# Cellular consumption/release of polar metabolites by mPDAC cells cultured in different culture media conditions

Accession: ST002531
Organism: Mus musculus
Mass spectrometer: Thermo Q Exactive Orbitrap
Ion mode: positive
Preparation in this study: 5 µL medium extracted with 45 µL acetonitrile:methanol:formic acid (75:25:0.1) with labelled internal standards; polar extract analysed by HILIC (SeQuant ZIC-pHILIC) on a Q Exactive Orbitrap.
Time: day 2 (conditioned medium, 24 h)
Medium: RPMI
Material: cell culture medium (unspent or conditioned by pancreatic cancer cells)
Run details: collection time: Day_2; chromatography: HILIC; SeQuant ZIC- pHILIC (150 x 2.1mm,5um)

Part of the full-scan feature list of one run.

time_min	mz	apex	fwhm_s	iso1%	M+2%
5.68	656.894	6.6e4	7	-	-
5.68	128.082	5.2e4	14	-	-
5.68	405.201	4.4e4	11	-	-
5.70	135.067	8.6e4	24	-	-
5.70	103.087	6.5e4	25	-	-
5.70	512.505	5.4e4	10	-	-
5.70	181.100	5.3e4	14	-	-
5.70	183.161	4.8e4	18	-	-
5.70	252.110	4.6e4	10	-	-
5.70	266.182	4.6e4	20	-	-
5.72	274.142	4.6e5	17	-	-
5.72	173.093	9.5e4	18	-	-
5.72	231.143	6.9e4	32	-	-
5.72	203.115	4.9e4	19	-	-
5.72	398.233	4.8e4	13	-	-
5.72	146.093	4.6e4	7	-	-
5.74	211.130	6.0e5	19	-	-
5.74	316.137	3.8e5	26	18	-
5.74	233.112	2.4e5	17	-	-
5.74	73.538	1.6e5	20	-	-
5.74	104.073	1.1e5	8	-	-
5.74	108.068	7.0e4	98	-	-
5.76	258.134	5.0e5	22	16	-
5.76	216.135	1.4e5	10	-	-
5.76	372.133	9.2e4	16	-	-
5.76	398.129	6.9e4	24	-	-
5.76	344.228	5.7e4	11	-	-
5.76	318.301	5.6e4	13	-	-
5.76	167.101	5.0e4	6	-	-
5.78	141.066	7.1e4	32	-	-
5.78	320.109	6.9e4	8	-	-
5.78	120.066	5.4e4	16	-	-
5.78	136.097	5.3e4	26	-	-
5.78	218.139	5.3e4	10	-	-
5.78	278.248	4.9e4	20	-	-
5.80	230.139	5.7e5	25	-	-
5.80	189.089	2.2e5	13	-	-
5.80	397.199	8.0e4	12	-	-
5.80	294.102	7.7e4	10	-	-
5.80	147.081	7.0e4	93	-	-
5.80	142.117	5.9e4	13	-	-
5.80	186.113	5.6e4	8	-	-
5.80	213.094	4.9e4	55	-	-
5.82	294.138	3.0e5	25	-	-
5.82	307.142	2.8e5	14	-	-
5.82	294.133	1.1e5	25	-	-
5.82	638.110	9.1e4	10	-	-
5.82	149.083	8.7e4	26	-	-
5.82	145.986	6.4e4	24	-	-
5.82	173.117	5.5e4	16	-	-
5.82	216.124	5.0e4	18	-	-
5.82	276.160	5.0e4	8	-	-
5.84	248.150	1.9e5	24	-	-
5.84	142.055	8.7e4	12	-	-
5.84	934.499	8.1e4	10	-	-
5.84	281.170	6.7e4	43	-	-
5.84	142.076	5.7e4	6	-	-
5.84	240.110	5.6e4	12	-	-
5.86	250.080	6.2e4	10	-	-
5.86	518.901	4.8e4	13	-	-
5.88	159.090	5.2e5	14	-	-
5.88	305.100	9.7e4	12	-	-
5.88	553.873	6.8e4	6	-	-
5.88	212.165	5.8e4	11	-	-
5.88	320.152	5.6e4	17	-	-
5.88	168.150	4.5e4	8	-	-
5.90	280.140	4.7e5	21	11	-
5.90	141.060	3.7e5	18	-	-
5.90	369.154	2.7e5	12	-	-
5.90	187.121	1.3e5	14	-	-
5.90	144.067	1.0e5	10	-	-
5.90	335.061	6.2e4	8	-	-
5.90	229.096	5.8e4	7	-	-
5.90	455.189	5.7e4	13	-	-
5.90	234.918	5.5e4	25	-	-
5.90	405.200	4.4e4	11	-	-
5.92	180.019	2.3e5	17	-	-
5.92	132.065	2.2e5	30	-	-
5.92	159.028	1.0e5	16	-	-
5.92	419.316	7.3e4	66	-	-
5.92	294.444	5.0e4	28	-	-
5.92	201.113	4.7e4	7	-	-
5.92	209.202	4.4e4	28	-	-
5.94	183.090	4.5e5	18	-	-
5.94	143.060	4.4e5	17	-	-
5.94	322.911	9.2e4	36	-	-
5.96	142.069	2.9e5	13	-	-
5.96	347.094	1.5e5	25	-	-
5.96	177.124	1.0e5	30	-	-
6.00	188.129	7.6e4	26	-	-
6.00	199.170	6.6e4	11	-	-
6.00	208.134	5.5e4	7	-	-
6.00	237.124	4.9e4	12	-	-
6.02	200.129	8.0e4	24	-	-
6.02	164.067	7.8e4	11	-	-
6.02	199.144	7.4e4	11	-	-
6.02	437.020	4.8e4	12	-	-
6.04	102.066	4.4e5	13	-	-
6.04	195.135	4.1e5	17	-	-
6.04	268.141	1.5e5	8	-	-
6.04	129.103	1.2e5	11	-	-
6.04	360.181	1.1e5	14	-	-
6.04	242.159	9.4e4	31	-	-
6.06	74.097	6.1e5	66	-	-
6.06	398.375	3.8e5	14	-	-
6.06	175.119	1.9e5	24	-	-
6.06	100.112	1.8e5	20	-	-
6.06	192.066	1.3e5	9	-	-
6.06	335.033	1.1e5	10	-	-
6.06	174.088	9.2e4	6	-	-
6.06	452.395	7.6e4	74	-	-
6.06	506.437	7.2e4	16	-	-
6.06	212.150	7.0e4	8	-	-
6.06	238.200	6.3e4	58	-	-
6.06	180.124	4.9e4	13	-	-
6.08	132.122	3.5e5	12	-	-
6.08	173.137	1.8e5	20	-	-
6.08	463.962	1.0e5	11	-	-
6.08	115.985	9.7e4	12	-	-
6.08	167.041	9.2e4	8	-	-
6.08	340.648	8.9e4	8	-	-
6.08	133.074	8.0e4	6	-	-
6.10	166.098	5.4e5	121	-	-
6.10	176.066	3.6e5	15	-	-
6.10	218.123	2.6e5	15	-	-
6.10	553.840	1.7e5	8	-	-
6.10	222.118	1.4e5	17	-	-
6.10	341.048	1.3e5	25	-	-
6.10	172.153	1.0e5	17	-	-
6.10	130.062	9.4e4	13	-	-
6.10	496.422	9.3e4	8	-	-
6.10	546.308	8.7e4	19	-	-
6.10	74.227	8.1e4	11	-	-
6.10	85.184	7.6e4	7	-	-
6.10	90.042	6.9e4	17	-	-
6.12	209.093	5.6e5	17	-	-
6.12	202.099	4.5e5	12	-	-
6.12	144.103	2.7e5	15	-	-
6.12	258.109	2.6e5	14	-	-
6.12	638.098	2.1e5	9	-	-
6.12	425.302	2.0e5	17	-	-
6.12	865.323	1.9e5	17	-	-
6.12	162.076	1.7e5	18	-	-
6.12	522.380	1.4e5	17	-	-
6.12	138.040	1.1e5	11	-	-
6.12	206.239	1.0e5	14	-	-
6.12	97.533	1.0e5	18	-	-
6.12	98.795	9.2e4	7	-	-
6.12	294.444	8.9e4	15	-	-
6.12	99.431	8.8e4	23	-	-
6.12	85.206	8.6e4	14	-	-
6.12	85.261	8.4e4	15	-	-
6.12	468.390	8.2e4	13	-	-
6.12	79.115	8.0e4	13	-	-
6.12	206.153	7.4e4	12	-	-
6.12	78.099	7.2e4	14	-	-
6.12	74.218	7.0e4	8	-	-
6.12	88.810	6.8e4	15	-	-
6.14	371.238	5.8e5	13	-	-
6.14	212.105	1.9e5	25	-	-
6.14	160.097	1.9e5	37	-	-
6.14	342.203	1.8e5	12	-	-
6.14	290.270	1.7e5	30	-	-
6.14	168.069	1.7e5	17	-	-
6.14	647.459	1.6e5	113	62	-
6.14	350.413	1.5e5	12	-	-
6.14	263.197	1.3e5	13	-	-
6.14	523.471	1.3e5	9	-	-
6.14	383.218	1.2e5	31	-	-
6.14	586.863	1.2e5	15	-	-
6.14	287.218	1.2e5	12	-	-
6.14	184.731	1.2e5	14	-	-
6.14	384.585	1.1e5	7	-	-
6.14	104.427	1.0e5	13	-	-
6.14	144.157	9.5e4	19	-	-
6.14	301.950	8.9e4	22	-	-
6.14	98.799	8.3e4	9	-	-
6.14	108.151	8.3e4	22	-	-
6.14	85.181	7.9e4	14	-	-
6.14	93.455	7.9e4	9	-	-
6.14	86.420	7.8e4	20	-	-
6.14	109.254	6.7e4	12	-	-
6.14	81.562	6.6e4	26	-	-
6.14	74.210	6.5e4	8	-	-
6.16	159.526	2.8e5	6	-	-
6.16	155.091	2.3e5	15	-	-
6.16	75.032	1.9e5	8	-	-
6.16	228.124	1.9e5	18	-	-
6.16	638.116	1.9e5	17	-	-
6.16	662.514	1.7e5	20	-	-
6.16	329.143	1.7e5	20	-	-
6.16	424.001	1.6e5	15	-	-
6.16	454.006	1.6e5	13	-	-
6.16	824.702	1.4e5	14	-	-
6.16	753.779	1.3e5	14	-	-
6.16	826.718	1.3e5	18	-	-
6.16	264.963	1.3e5	13	-	-
6.16	344.193	1.2e5	13	-	-
6.16	170.129	1.2e5	14	-	-
6.16	586.849	1.2e5	7	-	-
6.16	168.776	1.1e5	14	-	-
6.16	121.900	1.1e5	14	-	-
6.16	115.971	1.0e5	8	-	-
6.16	157.170	1.0e5	15	-	-
6.16	463.911	9.6e4	9	-	-
6.16	117.451	9.0e4	15	-	-
6.16	260.929	8.9e4	12	-	-
6.16	121.251	8.9e4	13	-	-
6.16	74.221	8.8e4	13	-	-
6.16	85.196	8.6e4	8	-	-
6.16	115.618	8.5e4	9	-	-
6.16	237.907	8.4e4	21	-	-
6.16	74.195	8.4e4	8	-	-
6.16	176.483	8.2e4	15	-	-
6.16	74.201	8.0e4	12	-	-
6.16	98.822	7.7e4	14	-	-
6.16	81.207	7.5e4	11	-	-
6.16	98.002	7.4e4	12	-	-
6.16	82.647	7.3e4	7	-	-
6.16	94.340	7.1e4	7	-	-
6.16	82.284	5.9e4	6	-	-
6.16	85.229	5.1e4	11	-	-
6.18	201.160	4.8e5	25	-	-
6.18	274.275	2.4e5	89	-	-
6.18	444.271	1.7e5	12	-	-
6.18	303.229	1.6e5	18	-	-
6.18	164.092	1.5e5	27	-	-
6.18	250.890	1.4e5	11	-	-
6.18	189.124	1.4e5	19	-	-
6.18	159.468	1.2e5	19	-	-
6.18	102.128	1.2e5	19	-	-
6.18	469.809	1.1e5	18	-	-
6.18	159.582	1.1e5	17	-	-
6.18	152.945	1.0e5	14	-	-
6.18	822.688	9.2e4	13	-	-
6.18	73.611	9.0e4	19	-	-
6.18	96.145	8.9e4	15	-	-
6.18	541.360	8.9e4	8	-	-
6.18	171.138	8.5e4	30	-	-
6.18	638.344	8.4e4	17	-	-
6.18	271.362	8.3e4	21	-	-
6.18	85.191	8.3e4	14	-	-
6.18	137.119	8.1e4	9	-	-
6.18	106.000	8.0e4	12	-	-
6.18	201.665	7.9e4	14	-	-
6.18	688.076	7.7e4	11	-	-
6.18	71.804	6.9e4	13	-	-
6.18	72.699	6.4e4	9	-	-
6.18	102.889	6.4e4	12	-	-
6.18	75.805	6.2e4	6	-	-
6.18	98.805	6.0e4	8	-	-
6.20	469.437	5.5e5	18	33	-
6.20	132.062	2.7e5	9	-	-
6.20	257.150	2.5e5	55	-	-
6.20	159.527	2.4e5	12	-	-
6.20	126.066	1.2e5	18	-	-
6.20	411.560	1.2e5	17	-	-
6.20	469.816	1.1e5	17	-	-
6.20	259.191	1.1e5	32	-	-
6.20	136.043	9.6e4	20	-	-
6.20	213.124	9.0e4	25	-	-
6.20	103.087	8.8e4	7	-	-
6.20	89.217	8.4e4	24	-	-
6.20	74.852	8.3e4	14	-	-
6.20	125.920	8.0e4	15	-	-
6.20	116.071	6.8e4	5	-	-
6.20	89.079	6.2e4	33	-	-
6.22	132.113	5.3e5	9	-	-
6.22	237.137	4.6e5	15	-	-
6.22	216.059	1.5e5	18	-	-
6.22	94.785	9.6e4	20	-	-
6.22	162.562	8.8e4	5	-	-
6.22	225.124	8.4e4	30	-	-
6.22	116.107	8.0e4	6	-	-
6.22	364.343	7.7e4	14	-	-
6.24	135.110	1.5e5	15	-	-
6.24	146.082	1.1e5	11	-	-
6.24	662.497	9.4e4	9	-	-
6.24	199.108	8.5e4	49	-	-
6.24	215.103	6.7e4	17	-	-
6.26	148.070	1.7e5	9	-	-
6.26	152.074	1.7e5	12	-	-
6.26	115.059	1.6e5	12	-	-
6.28	203.103	2.6e5	18	-	-
6.28	231.124	1.0e5	13	-	-
6.28	224.125	9.8e4	7	-	-
6.28	213.160	8.7e4	8	-	-
6.28	183.161	8.2e4	13	-	-
6.28	162.097	6.7e4	7	-	-
6.30	216.098	9.6e4	13	-	-
6.30	186.077	8.3e4	8	-	-
6.30	247.167	8.1e4	14	-	-
6.30	366.374	7.3e4	12	-	-
6.30	115.123	7.2e4	17	-	-
6.30	182.118	5.5e4	8	-	-
6.32	289.119	3.1e5	21	-	-
6.32	191.104	2.0e5	20	-	-
6.32	302.148	6.0e4	12	-	-
6.32	294.207	5.9e4	7	-	-
6.32	177.124	5.5e4	10	-	-
6.34	155.107	9.9e4	15	-	-
6.34	275.278	5.8e4	7	-	-
6.34	141.066	4.8e4	7	-	-
6.36	107.967	1.2e5	19	-	-
6.36	148.118	1.1e5	20	-	-
6.36	163.076	5.8e4	10	-	-
6.36	142.123	5.6e4	7	-	-
6.40	354.337	1.5e5	28	-	-
6.40	424.033	9.4e4	8	-	-
6.40	468.390	8.1e4	13	-	-
6.40	264.160	7.9e4	13	-	-
6.40	246.171	6.4e4	10	-	-
6.40	281.170	5.8e4	11	-	-
6.40	237.124	4.9e4	7	-	-
6.42	162.105	1.3e5	18	-	-
6.42	344.229	7.4e4	13	-	-
6.42	76.076	6.8e4	17	-	-
6.42	192.945	6.7e4	10	-	-
6.42	192.139	6.4e4	10	-	-
6.42	123.040	6.3e4	7	-	-
6.42	136.062	5.5e4	5	-	-
6.42	408.369	5.5e4	12	-	-
6.44	161.097	1.7e5	21	-	-
6.44	169.098	1.4e5	11	-	-
6.44	403.917	5.5e4	7	-	-
6.44	232.191	5.3e4	12	-	-
6.46	356.372	9.7e4	20	-	-
6.46	200.129	6.9e4	14	-	-
6.46	326.197	6.2e4	11	-	-
6.46	144.157	6.1e4	6	-	-
6.46	205.905	4.6e4	11	-	-
6.48	135.067	5.8e5	14	-	-
6.48	150.067	2.8e5	17	-	-
6.48	176.093	1.8e5	14	-	-
6.48	361.083	1.3e5	19	-	-
6.48	463.899	8.5e4	8	-	-
6.48	222.113	7.9e4	15	-	-
6.48	522.873	6.5e4	10	-	-
6.50	213.154	3.4e5	14	-	-
6.50	277.200	2.9e5	70	-	-
6.50	150.113	1.7e5	92	-	-
6.52	162.076	5.4e5	16	-	-
6.52	232.140	3.1e5	17	-	-
6.52	210.080	3.0e5	19	-	-
6.52	310.238	7.5e4	21	-	-
6.54	400.245	3.1e5	40	-	-
6.54	166.090	2.8e5	16	-	-
6.54	425.302	2.2e5	17	-	-
6.54	185.129	2.2e5	47	-	-
6.54	200.165	2.1e5	17	-	-
6.54	246.243	1.4e5	25	-	-
6.54	523.453	1.4e5	8	-	-
6.54	325.179	1.3e5	13	-	-
6.56	241.155	6.3e5	176	-	-
6.56	313.176	3.0e5	59	-	-
6.56	276.091	2.2e5	29	-	-
6.56	130.087	2.2e5	20	-	-
6.56	384.323	2.1e5	246	-	-
6.56	112.087	1.9e5	42	-	-
6.56	440.386	1.9e5	30	-	-
6.56	75.032	1.9e5	5	-	-
6.56	129.102	1.8e5	23	-	-
6.56	115.971	1.6e5	12	-	-
6.56	98.810	1.6e5	10	-	-
6.56	198.113	1.6e5	49	-	-
6.56	210.113	1.5e5	6	-	-
6.56	184.731	1.3e5	17	-	-
6.56	158.610	1.3e5	6	-	-
6.56	94.053	1.3e5	29	-	-
6.56	232.649	1.2e5	20	-	-
6.56	74.214	1.2e5	19	-	-
6.56	74.210	1.2e5	8	-	-
6.56	109.253	1.0e5	11	-	-
6.56	72.699	1.0e5	23	-	-
6.56	201.665	9.8e4	27	-	-
6.56	114.092	9.6e4	23	-	-
6.56	71.804	8.6e4	11	-	-
6.56	70.637	7.7e4	10	-	-
6.58	469.437	4.9e5	17	37	-
6.58	314.108	3.7e5	19	-	-
6.58	193.134	3.5e5	70	-	-
6.58	315.159	2.2e5	15	-	-
6.58	135.110	2.1e5	13	-	-
6.58	91.113	2.1e5	15	-	-
6.58	263.197	2.0e5	14	-	-
6.58	172.097	1.9e5	14	-	-
6.58	159.466	1.8e5	13	-	-
6.58	188.471	1.8e5	5	-	-
6.58	228.124	1.8e5	18	-	-
6.58	177.070	1.7e5	26	-	-
6.58	216.327	1.6e5	18	-	-
6.58	350.412	1.6e5	21	-	-
6.58	107.608	1.3e5	18	-	-
6.58	264.962	1.3e5	17	-	-
6.58	168.776	1.3e5	17	-	-
6.58	227.562	1.3e5	20	-	-
6.58	237.908	1.3e5	21	-	-
6.58	74.207	1.3e5	12	-	-
6.58	541.362	1.2e5	13	-	-
6.58	128.709	1.2e5	21	-	-
